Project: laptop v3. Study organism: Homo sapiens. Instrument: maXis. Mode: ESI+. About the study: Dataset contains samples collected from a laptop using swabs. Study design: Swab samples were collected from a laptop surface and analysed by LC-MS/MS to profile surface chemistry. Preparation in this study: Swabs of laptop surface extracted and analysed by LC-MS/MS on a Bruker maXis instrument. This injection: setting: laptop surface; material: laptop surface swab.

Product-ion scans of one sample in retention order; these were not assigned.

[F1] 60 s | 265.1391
      Peak m/z    Rel. Int. %
=============================
        65.934             25
        95.049             28
       101.100             26
       107.090             26
       123.016             34
       129.102             27
       139.127             30
       151.038             34
       175.149             31
       178.994             29
       179.876             26
       179.991             40
       183.080             32
       191.051             37
       192.097             26
       193.065             26
       209.085             25
       218.013             39
       249.144             28
       251.037             29
       252.969             28
       265.136            100

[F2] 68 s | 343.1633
      Peak m/z    Rel. Int. %
=============================
       105.034             16
       107.082              8
       143.008              8
       158.975              8
       163.075             28
       164.087              8
       169.010              6
       169.043              7
       171.097              8
       181.089             10
       182.097             14
       183.099            100
       184.102              9
       185.081              7
       209.083              8
       230.903              7
       258.071              7
       283.144              7
       305.214              6
       323.146              6
       327.112              8
       329.172              7

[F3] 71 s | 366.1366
      Peak m/z    Rel. Int. %
=============================
        83.106             24
       128.076             23
       143.117             24
       151.180             26
       158.985             23
       175.008             24
       181.080             28
       182.086             33
       183.099            100
       189.075             26
       207.099             38
       209.080             37
       211.094             23
       221.099             24
       223.103             26
       233.114             23
       251.107             25
       256.059             26
       257.063             23
       303.112             27
       339.033             31
       366.137             56

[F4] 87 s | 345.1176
      Peak m/z    Rel. Int. %
=============================
        98.964              6
       105.034             19
       105.055              6
       109.891              7
       125.049              6
       126.103              6
       153.052              6
       163.075             32
       180.108              6
       181.052              6
       183.064              9
       183.099            100
       184.104              9
       184.974              6
       185.011              8
       185.078              9
       192.053              6
       200.086              6
       203.073             10
       215.041              6
       257.085              6
       343.175             10

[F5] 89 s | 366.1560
      Peak m/z    Rel. Int. %
=============================
       125.098             18
       168.106             18
       175.060             19
       181.081             19
       183.097            100
       206.102             23
       207.067             24
       209.074             25
       223.101             22
       223.744             18
       232.980             19
       233.111             22
       245.012             19
       245.105             19
       286.123             19
       288.128             20
       309.198             20
       329.136             19
       332.198             22
       349.191             18
       359.258             20
       364.207             18

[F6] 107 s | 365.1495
      Peak m/z    Rel. Int. %
=============================
        98.078             57
       110.072             55
       141.069             53
       149.092             57
       165.047             54
       167.070             63
       181.086             58
       183.100             56
       191.040             53
       209.076             66
       221.078             52
       231.051             54
       245.034             56
       245.077            100
       249.141             56
       274.103             61
       280.980             54
       288.260             54
       295.024             55
       319.158             53
       346.110             65
       363.177             54

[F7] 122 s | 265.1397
      Peak m/z    Rel. Int. %
=============================
        45.068             15
       108.080             17
       109.104             17
       111.872             15
       170.050             18
       174.028             18
       189.039             21
       191.007             15
       191.062             23
       191.106             17
       200.068             19
       201.057             14
       207.105             14
       222.060             23
       223.101             16
       227.042             17
       239.733             17
       242.011             14
       245.747             14
       249.147             16
       263.125             16
       265.140            100

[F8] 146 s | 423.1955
      Peak m/z    Rel. Int. %
=============================
       100.970              8
       105.855             10
       124.048              8
       135.846              7
       139.038             15
       147.042             12
       151.041              8
       153.051              8
       179.071              7
       181.056              7
       193.090              9
       205.087             13
       208.977              8
       221.082              9
       223.094            100
       224.096             23
       225.109             50
       226.114              8
       237.984              8
       240.056              8
       281.970              8
       382.185             11

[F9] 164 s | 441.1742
      Peak m/z    Rel. Int. %
=============================
       121.066             24
       138.055             17
       143.117             20
       146.941             21
       152.070             18
       155.031             21
       164.095             18
       165.067             22
       177.056             19
       190.875             20
       211.063             18
       221.113             19
       224.056             19
       239.094             19
       241.140             27
       252.130             21
       265.135             18
       279.118             18
       281.147             18
       329.088             21
       345.991             18
       441.173            100

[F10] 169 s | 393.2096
      Peak m/z    Rel. Int. %
=============================
        53.938              8
       105.079              6
       109.061              7
       121.033              6
       136.060              7
       137.024              7
       161.061              8
       167.079              7
       168.078              6
       178.059              6
       187.037              7
       189.091              7
       189.983              7
       193.085             10
       197.056              7
       207.104              6
       209.080             24
       242.971              6
       251.119              6
       253.061              6
       265.082              7
       393.208            100

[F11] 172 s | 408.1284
      Peak m/z    Rel. Int. %
=============================
        67.035             13
        95.082             21
       106.031             23
       106.852             13
       109.028             21
       110.977             14
       111.011             13
       124.039            100
       131.049             18
       136.066             18
       138.034             14
       151.033             15
       160.092             13
       167.212             13
       194.111             14
       197.093             13
       203.002             13
       237.023             13
       237.121             17
       250.072             21
       260.150             13
       278.162             17

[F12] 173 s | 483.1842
      Peak m/z    Rel. Int. %
=============================
       107.047             13
       137.058             14
       138.061             17
       158.154             11
       167.069             12
       184.064             12
       205.084             16
       225.050             17
       238.096             12
       239.124             17
       253.096             14
       265.136             26
       267.114             12
       267.185             15
       281.137             36
       283.149             22
       297.115             15
       297.165             14
       299.146             25
       467.237             11
       481.265             27
       483.188            100

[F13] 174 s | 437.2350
      Peak m/z    Rel. Int. %
=============================
        99.006              4
       123.043              5
       124.035              4
       151.042              5
       167.067              5
       176.091              5
       178.089              4
       181.055              4
       182.140              4
       185.101              4
       187.035              5
       209.075              9
       211.137              4
       233.081              4
       249.116              4
       251.128             10
       252.081              7
       253.139             12
       281.103              4
       296.122              5
       426.954              5
       437.238            100

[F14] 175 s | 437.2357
      Peak m/z    Rel. Int. %
=============================
        76.010              6
       111.040              5
       121.147              6
       123.044             11
       124.994              7
       126.911              5
       137.051              7
       146.077              5
       147.044             16
       151.036              8
       161.056              6
       165.021              6
       194.092              9
       197.065              8
       223.096              6
       246.227              6
       249.108              6
       251.091              6
       251.125              9
       257.177              7
       435.275              8
       437.236            100

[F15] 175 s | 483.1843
      Peak m/z    Rel. Int. %
=============================
       107.047             12
       122.039             18
       151.028             17
       152.992             13
       181.231             12
       195.080             14
       197.084             13
       212.993             14
       225.097             16
       237.110             13
       239.065             18
       266.177             13
       267.152             32
       279.124             18
       281.082             18
       281.133             23
       281.183             13
       283.152             35
       297.171             17
       367.095             12
       481.262             54
       483.185            100

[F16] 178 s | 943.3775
      Peak m/z    Rel. Int. %
=============================
       129.075              7
       136.081              7
       151.038             13
       154.076              9
       160.004              7
       208.128              7
       249.114             14
       354.184              7
       361.243              7
       367.167             10
       369.086              7
       385.134              7
       411.043              7
       415.903              7
       472.162              7
       480.804              8
       483.184            100
       484.190             27
       485.184             11
       537.193              8
       549.194              9
       605.210              8

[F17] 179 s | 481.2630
      Peak m/z    Rel. Int. %
=============================
       110.074              4
       122.037              4
       135.078              6
       137.059             21
       147.047              7
       147.079              5
       190.064              5
       195.074              4
       211.076              5
       221.063              7
       225.112              4
       229.082              4
       237.092              5
       253.147              6
       265.087              9
       267.086              4
       267.113              4
       267.157              9
       281.138              7
       285.115              5
       297.111              7
       481.262            100

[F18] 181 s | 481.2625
      Peak m/z    Rel. Int. %
=============================
       107.046             22
       122.035             37
       137.060             81
       138.064             36
       147.043             24
       151.040             24
       163.080             22
       166.078             26
       184.082             34
       194.067             33
       207.092             25
       222.067             27
       225.107             37
       237.098             30
       253.083             24
       265.088             28
       267.159             80
       271.097             23
       273.104             22
       285.111             34
       297.110            100
       481.256             60

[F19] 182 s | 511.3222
      Peak m/z    Rel. Int. %
=============================
       105.069              8
       151.040              7
       163.074             11
       167.069             11
       179.068              6
       191.070              8
       193.042              7
       211.093              5
       225.108              7
       229.060              6
       249.109              5
       251.123              7
       265.087              6
       265.139             13
       267.113              8
       267.157            100
       268.161             23
       271.119              9
       279.161              7
       281.135             12
       283.149              7
       309.163              6

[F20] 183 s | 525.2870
      Peak m/z    Rel. Int. %
=============================
       129.075              4
       151.043              6
       163.073              4
       181.048             11
       185.057              4
       187.078              4
       219.101              5
       222.033              4
       254.137              4
       267.114              4
       267.158             11
       281.135             15
       282.138              6
       283.153              8
       291.126              6
       293.134              6
       307.151              4
       309.132              5
       350.142              4
       351.139              4
       361.243              4
       525.286            100

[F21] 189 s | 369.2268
      Peak m/z    Rel. Int. %
=============================
       119.048             13
       120.056             12
       121.065             10
       136.050             15
       148.052             79
       149.057             35
       150.061              9
       161.095             11
       162.063             11
       164.076              9
       176.087             13
       218.128            100
       219.132             19
       236.142             42
       237.137             26
       266.213             10
       351.174             12
       351.210             24
       367.166             17
       367.208             48
       367.273             11
       369.224             57

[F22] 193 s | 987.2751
      Peak m/z    Rel. Int. %
=============================
        94.040              6
       137.060              7
       141.076              6
       153.051              6
       181.049             16
       205.049              7
       206.078              9
       285.087              6
       302.119              6
       341.225              6
       355.110              8
       375.270              6
       376.110              6
       392.187              9
       408.213              6
       453.247              6
       475.120              6
       505.130            100
       506.134             52
       506.216              7
       507.137             15
       533.151              7

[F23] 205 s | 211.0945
      Peak m/z    Rel. Int. %
=============================
        91.051             61
       102.045             45
       105.033            100
       106.038             71
       107.050             60
       118.044             42
       120.054             34
       123.045             54
       130.040             53
       131.046             35
       133.028             98
       134.034             36
       147.047             73
       148.048             37
       149.053             34
       162.030             65
       163.043             39
       163.073             34
       167.037             36
       176.046             39
       177.053             35
       178.025             54

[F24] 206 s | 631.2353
      Peak m/z    Rel. Int. %
=============================
       131.084              5
       151.043              5
       152.039              6
       167.075              8
       181.049             11
       184.078              6
       195.097              7
       209.079              5
       227.061              5
       253.085              5
       291.117              5
       307.152              6
       321.160              6
       333.169              8
       333.210              6
       335.182              5
       347.141              6
       351.176             15
       351.217              6
       352.184              5
       629.365              5
       631.236            100

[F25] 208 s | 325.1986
      Peak m/z    Rel. Int. %
=============================
        91.055             13
       109.061             11
       124.871              9
       133.105              8
       137.052              8
       153.022              9
       154.044              8
       154.078              7
       161.093             11
       164.067              8
       177.126              7
       179.063              8
       181.065              8
       202.090              8
       221.799              8
       228.008              8
       249.150              8
       290.221              8
       315.216              8
       323.138             11
       323.186             15
       325.198            100

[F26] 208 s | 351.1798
      Peak m/z    Rel. Int. %
=============================
       105.068              9
       122.063              9
       137.094             13
       143.105              8
       158.092              9
       171.128              8
       173.077              9
       173.134              9
       176.074              8
       179.071              8
       180.100              8
       182.112              8
       191.107             17
       241.084              8
       259.132             12
       293.172             10
       327.712              9
       331.166              8
       333.166             16
       349.167              9
       349.197             17
       351.179            100

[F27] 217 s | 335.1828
      Peak m/z    Rel. Int. %
=============================
        81.109             10
        91.053             10
        95.053             10
       106.039             15
       124.053             15
       128.058             10
       136.125             10
       138.045             11
       159.062             10
       171.112             11
       184.174             15
       185.060             10
       185.127             10
       199.093             12
       212.088             10
       228.083             10
       255.089             15
       277.143             10
       283.083             10
       297.052             11
       317.176             11
       335.183            100

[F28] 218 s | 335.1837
      Peak m/z    Rel. Int. %
=============================
        94.063             13
       122.034             25
       135.050             14
       140.060             12
       141.021             13
       145.069             15
       146.082             12
       150.064             12
       151.053             13
       164.062             13
       165.068             13
       168.069             12
       176.077             14
       183.066             17
       193.062             15
       194.100             13
       195.112             13
       214.079             14
       236.080             13
       291.143             12
       333.163             18
       335.181            100

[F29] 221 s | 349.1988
      Peak m/z    Rel. Int. %
=============================
        76.036             34
        96.935             30
       110.018             25
       116.032             26
       117.067             35
       122.068             29
       135.057             26
       144.080             27
       148.891             29
       153.093             26
       159.043             27
       162.084             29
       179.069             26
       212.103             31
       225.135             31
       229.172             32
       233.072             29
       235.099             37
       241.097             33
       333.158             27
       333.193             44
       349.194            100

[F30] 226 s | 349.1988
      Peak m/z    Rel. Int. %
=============================
       105.067             11
       105.122             10
       107.084             14
       109.102             10
       119.083             10
       120.033             10
       129.063             11
       144.060             17
       187.089             10
       199.046             11
       203.061             10
       210.100             11
       215.096             10
       227.106             10
       248.128             10
       249.106             14
       275.193             10
       280.174             10
       331.187             28
       333.201             15
       347.174             11
       349.195            100

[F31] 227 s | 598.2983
      Peak m/z    Rel. Int. %
=============================
        98.985              5
       104.105              5
       107.048              9
       125.000             10
       126.002              3
       147.082              3
       149.059              4
       155.065              3
       166.064              5
       184.073            100
       185.076              6
       191.066              3
       203.072              3
       207.068              3
       235.096              4
       333.196              4
       349.177              4
       481.274              5
       580.358              4
       595.344              8
       596.357              5
       598.303              8

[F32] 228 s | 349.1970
      Peak m/z    Rel. Int. %
=============================
       105.071             30
       105.997             22
       121.062             22
       131.043             22
       133.099             21
       144.844             21
       151.036             22
       162.107             23
       163.090             22
       186.084             23
       189.129             23
       191.100             21
       197.143             25
       207.108             29
       211.105             22
       215.134             36
       240.165             23
       251.132             27
       257.037             30
       266.086             23
       333.202             33
       349.198            100

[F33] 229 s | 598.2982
      Peak m/z    Rel. Int. %
=============================
       123.040              8
       167.067             13
       173.127              9
       177.052             10
       181.047             10
       183.098              8
       184.072            100
       185.075             11
       205.084             10
       221.118              9
       255.102             11
       283.163              9
       313.107              9
       359.152              9
       397.217              8
       437.238             12
       479.261              9
       578.339              8
       579.351             11
       595.290             10
       595.343             31
       596.348             15

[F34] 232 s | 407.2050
      Peak m/z    Rel. Int. %
=============================
       115.077             13
       133.113             12
       153.079             11
       154.880             11
       160.997             12
       211.085             11
       223.129             11
       233.113             17
       248.950             12
       251.125             86
       252.133             28
       265.140             18
       279.163             11
       282.091             14
       292.128             12
       293.141             13
       347.178             13
       361.153             16
       361.205             14
       389.197             19
       405.189             16
       407.204            100

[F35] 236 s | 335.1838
      Peak m/z    Rel. Int. %
=============================
       107.045              8
       120.052              8
       121.028              7
       122.038              7
       128.982              8
       137.055              7
       145.067              8
       153.004              7
       153.067              8
       157.127             11
       162.105              9
       163.050              7
       165.072              8
       165.110              7
       168.139              7
       175.065              8
       179.000             12
       190.057              7
       199.167              8
       247.109              7
       333.166             12
       335.181            100

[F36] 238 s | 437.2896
      Peak m/z    Rel. Int. %
=============================
        91.056             12
        95.084             16
       107.049             13
       163.113             11
       167.107             11
       201.077             11
       205.132             12
       209.079             11
       223.126             11
       251.117             15
       253.103             11
       260.203             11
       265.103             19
       295.148             14
       331.040             11
       373.207             16
       377.235             17
       417.220             19
       419.289             15
       435.235            100
       435.268             90
       437.283             52

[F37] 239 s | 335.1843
      Peak m/z    Rel. Int. %
=============================
        46.069              6
        75.075              6
        93.069              6
        95.084              6
       103.059              7
       128.061              7
       134.146              6
       137.061              7
       149.092              7
       150.024              6
       159.095              7
       163.111              6
       202.770              6
       222.070              6
       223.150              6
       230.061              6
       231.139              6
       245.093              7
       263.088              7
       291.137              7
       323.243              7
       335.183            100

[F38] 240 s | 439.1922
      Peak m/z    Rel. Int. %
=============================
        74.053             11
       117.071             19
       163.042             11
       163.114             11
       189.091             10
       192.075             11
       195.060             11
       203.135             11
       209.081             12
       257.034             11
       329.210             14
       333.123             11
       360.409             11
       365.029             11
       378.211             12
       393.132             11
       419.292             11
       436.258             20
       437.252             41
       437.286             38
       437.359             11
       439.192            100

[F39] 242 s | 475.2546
      Peak m/z    Rel. Int. %
=============================
        97.065             46
       105.072             45
       113.057             75
       124.057             46
       147.041             74
       148.043             44
       171.120             72
       173.098             46
       189.094             63
       191.076             45
       249.148            100
       251.167             67
       267.135             45
       270.153             46
       273.119             46
       291.147             47
       312.796             47
       349.198             47
       361.162             46
       411.208             59
       457.259             62
       473.210             80

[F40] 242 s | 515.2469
      Peak m/z    Rel. Int. %
=============================
        49.000             20
       123.050             20
       125.063             23
       125.098             33
       139.080             20
       158.065             21
       165.090             23
       167.069             21
       173.129             22
       188.075             24
       189.128             22
       221.091             20
       243.033             20
       245.141             27
       249.139             34
       259.171             23
       335.170             20
       343.186             20
       453.246             22
       513.221             25
       513.284             21
       515.246            100

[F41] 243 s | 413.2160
      Peak m/z    Rel. Int. %
=============================
        91.053             11
       121.063             19
       125.091              8
       146.068             10
       161.139              7
       165.093              8
       167.077             12
       173.056             11
       174.138              7
       177.016              7
       181.100             11
       189.050              8
       192.172              7
       201.049             13
       203.133             14
       207.142              7
       217.075              8
       253.137             12
       277.144              9
       312.075              8
       411.208             15
       413.217            100

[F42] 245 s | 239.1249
      Peak m/z    Rel. Int. %
=============================
        93.074             12
        95.931             14
        95.972             13
        98.984             11
       105.033            100
       106.035             22
       115.049             12
       119.102             10
       133.091             16
       141.005             12
       154.089             12
       161.046             15
       161.068             10
       161.129             12
       163.045             10
       163.072             13
       163.096             20
       199.111             11
       210.089             10
       219.149             10
       220.098             10
       220.149             13

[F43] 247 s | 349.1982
      Peak m/z    Rel. Int. %
=============================
        93.070              5
        95.086              6
       105.074              8
       109.026              5
       119.042              5
       119.095              6
       121.070              6
       123.078              6
       129.070              6
       130.061              6
       133.099              6
       151.033              5
       162.084              5
       167.107              6
       178.232              6
       191.070              5
       221.025              6
       223.131              6
       250.146              6
       262.186              5
       305.182              6
       349.198            100

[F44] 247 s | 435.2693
      Peak m/z    Rel. Int. %
=============================
       109.066              4
       131.080              4
       181.054              5
       205.087              4
       235.131              7
       251.121             10
       263.130              7
       277.175              4
       289.187              6
       291.143              6
       304.141              5
       311.152              5
       317.188              5
       335.180             10
       377.185              8
       377.236              4
       417.257             10
       418.259              5
       425.106              5
       433.221             16
       433.254             17
       435.268            100

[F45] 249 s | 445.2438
      Peak m/z    Rel. Int. %
=============================
        91.060             20
       116.060             19
       119.086             25
       137.062             30
       138.958             20
       149.115             19
       154.870             19
       163.036             19
       165.056             22
       169.087             19
       176.076             21
       185.108             22
       189.113             19
       193.132             27
       195.089             21
       209.114             20
       213.074             19
       261.108            100
       262.109             23
       319.102             19
       442.208             35
       443.208             36

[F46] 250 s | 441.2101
      Peak m/z    Rel. Int. %
=============================
        87.983              7
       109.062              9
       125.101             10
       163.075              7
       164.030              7
       173.130              7
       175.040              7
       197.152              7
       201.128              7
       203.111              9
       207.077              7
       211.094              9
       225.112              7
       229.154              7
       231.119              7
       253.046              7
       254.182              7
       261.109             48
       261.189              7
       267.124             20
       439.170              9
       441.211            100

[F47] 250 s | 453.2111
      Peak m/z    Rel. Int. %
=============================
        97.104              8
       123.089              7
       123.120              8
       163.111             10
       184.050              7
       209.078             39
       210.086             18
       217.078             11
       245.135              8
       249.112             11
       251.127             10
       261.114              8
       265.106             22
       265.141              9
       267.127             12
       305.171             10
       309.166             15
       335.184             12
       433.255             36
       450.248              8
       451.264            100
       453.212             50

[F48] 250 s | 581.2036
      Peak m/z    Rel. Int. %
=============================
       110.038             19
       137.056             19
       148.049             15
       151.038             26
       153.052             21
       173.060             15
       221.057             24
       246.089             16
       252.077             31
       261.114             26
       267.131             16
       283.101             15
       295.095             29
       323.092             20
       324.101             17
       337.209             27
       355.120             23
       405.230             25
       561.349             22
       563.372             31
       578.338             17
       579.350            100

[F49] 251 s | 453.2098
      Peak m/z    Rel. Int. %
=============================
       105.068             14
       107.091             12
       121.066             15
       173.101             17
       175.147             12
       181.053             17
       189.091             12
       197.143             12
       209.078             55
       251.128             29
       267.123             13
       278.102             13
       283.978             12
       291.156             12
       335.147             12
       335.184             39
       336.195             22
       433.254             21
       434.252             16
       450.251             20
       451.264             88
       453.207            100

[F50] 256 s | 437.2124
      Peak m/z    Rel. Int. %
=============================
       109.065             12
       119.084             18
       120.083             12
       145.105             12
       156.070             12
       166.804             13
       180.076             18
       181.050             24
       198.026             12
       213.138             13
       219.148             12
       227.123             19
       234.181             13
       249.107             13
       293.135             17
       335.177             14
       359.326             12
       363.223             12
       434.260             14
       435.235             77
       435.267             90
       437.215            100

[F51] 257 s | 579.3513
      Peak m/z    Rel. Int. %
=============================
       125.096             11
       151.075             10
       165.059             12
       222.120             12
       249.143             15
       319.182             11
       323.179             10
       335.192             11
       338.205             14
       381.220             16
       405.232             13
       421.265             13
       463.267             12
       463.302             10
       464.280             11
       465.269             13
       521.325             10
       561.337             17
       563.350             15
       577.254             15
       577.336             57
       579.348            100

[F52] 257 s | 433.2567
      Peak m/z    Rel. Int. %
=============================
        93.040             10
        95.082             11
       125.064             14
       145.070             11
       159.083             11
       164.072             10
       165.055             14
       165.073             12
       167.072             26
       172.050             10
       181.047             16
       207.063             15
       267.158             12
       375.204             14
       377.176             10
       377.228             17
       389.226             11
       417.216             13
       417.256             19
       431.212             13
       431.246             15
       433.257            100

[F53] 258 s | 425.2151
      Peak m/z    Rel. Int. %
=============================
        95.050             21
       134.107             14
       158.096             15
       167.071             15
       171.079             15
       177.063             16
       185.131             16
       199.100             17
       200.117             14
       201.167             16
       218.087             15
       225.111             15
       233.160             16
       240.102             15
       279.116             16
       310.177             15
       407.234             16
       409.001             15
       422.253             18
       423.243             19
       423.251             30
       425.212            100

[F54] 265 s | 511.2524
      Peak m/z    Rel. Int. %
=============================
       105.069             23
       123.083             21
       133.065             17
       135.084             24
       153.128             17
       164.088             17
       167.067             21
       167.110             27
       171.081             17
       184.073             41
       249.166             19
       265.144             21
       267.121             36
       323.172             17
       337.193             34
       341.170             16
       351.209             17
       425.203             17
       465.253             17
       509.272             29
       509.286             28
       511.253            100

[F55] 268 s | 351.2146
      Peak m/z    Rel. Int. %
=============================
        46.930             11
        95.103             10
       106.080             10
       107.058             10
       125.094             11
       131.048             10
       148.118             11
       150.099             10
       163.078             11
       167.107             10
       175.026             11
       183.042             10
       190.049             13
       193.052             12
       237.023             11
       247.202             12
       249.163             13
       266.995             12
       268.079             13
       349.165             12
       349.197             26
       351.212            100

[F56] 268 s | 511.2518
      Peak m/z    Rel. Int. %
=============================
       107.084             14
       124.040             12
       125.093             14
       133.114             12
       149.099             13
       153.090             16
       159.010             12
       181.048             12
       184.077             21
       197.134             14
       207.115             16
       227.078             17
       261.109             12
       265.140             23
       283.100             13
       315.117             12
       479.304             13
       493.254             18
       509.234             16
       509.272             19
       509.301             15
       511.254            100

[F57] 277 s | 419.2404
      Peak m/z    Rel. Int. %
=============================
       125.094              4
       133.066              4
       147.118              7
       151.072              4
       167.070              5
       189.115              7
       199.108              4
       211.098              7
       223.072              4
       227.066              6
       227.126              4
       233.115             12
       261.101              4
       265.146              4
       274.158              4
       283.080              4
       303.148              5
       303.172              4
       308.229              4
       417.223             10
       417.269              5
       419.241            100

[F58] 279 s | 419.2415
      Peak m/z    Rel. Int. %
=============================
        47.954              5
       101.060              5
       133.103              5
       145.099              6
       149.107              5
       153.133              5
       171.108              5
       174.096              5
       185.071              5
       199.063              5
       208.191              5
       220.062              5
       229.144              6
       237.112              5
       277.133              6
       311.096              5
       317.143              6
       333.168              5
       378.181              6
       417.148              5
       417.226             12
       419.241            100

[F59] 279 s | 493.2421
      Peak m/z    Rel. Int. %
=============================
        97.100              6
       133.097              6
       134.139              6
       145.106              7
       153.089              9
       163.115             12
       173.094              7
       181.125              9
       209.117             10
       210.120              6
       226.076              6
       227.061              8
       235.126              8
       245.155              7
       249.111             55
       251.122              8
       303.157              7
       305.138             32
       351.203              7
       475.265              6
       491.300             25
       493.240            100

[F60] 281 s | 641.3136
      Peak m/z    Rel. Int. %
=============================
       107.085             24
       109.102             26
       125.093             34
       147.117             26
       149.096             26
       191.112             24
       229.088             28
       251.124             25
       267.122             22
       267.151             26
       305.141             21
       333.176             24
       335.220             21
       353.231             24
       409.220             34
       410.249             23
       425.238             26
       453.205             21
       457.213             22
       607.339             22
       639.320             43
       641.322            100

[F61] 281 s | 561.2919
      Peak m/z    Rel. Int. %
=============================
       111.078             35
       125.094             42
       171.102             32
       177.061             33
       185.079             32
       189.094             36
       213.111             40
       227.128             76
       269.121             38
       333.164             41
       335.184             46
       347.174             35
       359.209             33
       360.216             32
       363.211             48
       377.234             30
       397.230             53
       447.267             54
       449.262             35
       545.331             43
       546.344             35
       559.320            100

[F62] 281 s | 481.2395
      Peak m/z    Rel. Int. %
=============================
        97.068             15
       107.090             27
       111.078             17
       119.090             17
       123.042             16
       127.007             15
       139.136             16
       147.082             16
       163.072             20
       163.108             30
       187.143             17
       212.117             17
       262.126             16
       276.190             17
       287.035             16
       293.134             16
       349.198             16
       433.225             23
       479.255             50
       479.286             20
       479.304             24
       481.236            100

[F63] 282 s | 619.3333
      Peak m/z    Rel. Int. %
=============================
       125.095             33
       139.073             29
       165.050             24
       169.082             23
       171.102             47
       211.097             32
       227.128             54
       228.130             27
       235.098             24
       245.139             29
       265.140             27
       291.161             35
       323.174             26
       335.182             29
       347.190             27
       376.210             24
       393.226             27
       433.217             24
       487.261             26
       601.376             28
       603.314             23
       617.360            100
